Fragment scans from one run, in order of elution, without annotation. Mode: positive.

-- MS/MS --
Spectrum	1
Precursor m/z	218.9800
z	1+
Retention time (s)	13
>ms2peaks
84.081 1; 84.960 4; 116.988 1; 134.999 3; 144.983 1; 153.009 2; 154.967 1; 162.994 4;
172.978 3; 182.961 1; 190.952 1; 190.988 24; 191.989 3; 200.973 16; 201.973 2; 218.983 100

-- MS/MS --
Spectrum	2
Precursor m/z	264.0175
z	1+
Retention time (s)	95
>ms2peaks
120.081 8; 197.788 6; 220.028 13; 238.038 8; 256.049 11; 264.017 100

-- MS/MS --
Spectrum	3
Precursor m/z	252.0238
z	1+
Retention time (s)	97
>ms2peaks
73.967 5; 207.077 13; 233.092 9; 252.023 100

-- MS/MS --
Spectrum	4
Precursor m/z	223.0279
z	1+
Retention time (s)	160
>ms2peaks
56.965 6; 130.097 4; 160.045 3; 205.017 31; 223.028 100

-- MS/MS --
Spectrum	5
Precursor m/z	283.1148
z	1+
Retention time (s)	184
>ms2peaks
84.081 12; 130.086 7; 137.074 6; 170.065 7; 214.861 7; 283.115 100

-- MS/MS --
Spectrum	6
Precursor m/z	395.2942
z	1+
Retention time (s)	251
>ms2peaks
81.070 31; 84.081 29; 89.941 25; 145.101 32; 149.870 31; 182.037 34; 348.277 29; 377.231 47;
395.292 100

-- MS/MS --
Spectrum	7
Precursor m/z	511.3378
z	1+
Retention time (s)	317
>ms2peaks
157.101 4; 168.012 3; 253.195 8; 351.164 15; 511.342 100

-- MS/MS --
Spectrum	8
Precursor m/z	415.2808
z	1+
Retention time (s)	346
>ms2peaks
119.085 19; 415.281 100

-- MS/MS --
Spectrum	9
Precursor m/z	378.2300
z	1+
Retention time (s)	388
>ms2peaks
319.193 13; 337.204 100; 338.209 8; 355.216 20

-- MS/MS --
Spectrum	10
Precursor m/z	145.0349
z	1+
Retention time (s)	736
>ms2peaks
62.929 8; 78.997 2; 84.960 12; 97.008 7; 103.955 3; 104.008 2; 121.966 36; 122.019 100;
126.955 2; 145.035 2

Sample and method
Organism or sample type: Mus musculus
Instrument: Q Exactive
Study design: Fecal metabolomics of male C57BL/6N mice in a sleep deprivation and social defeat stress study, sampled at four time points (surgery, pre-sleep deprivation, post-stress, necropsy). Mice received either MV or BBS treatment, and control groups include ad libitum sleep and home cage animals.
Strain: C57BL/6N
Sleep: ad libitum
Time: pre sleep deprivation
Treatment: MV
Latitude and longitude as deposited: 42.06 N, 87.67 W
Method: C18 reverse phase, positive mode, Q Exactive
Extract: methanol-water (1:1)
Material: stool
Title: ONR Primary - Stool
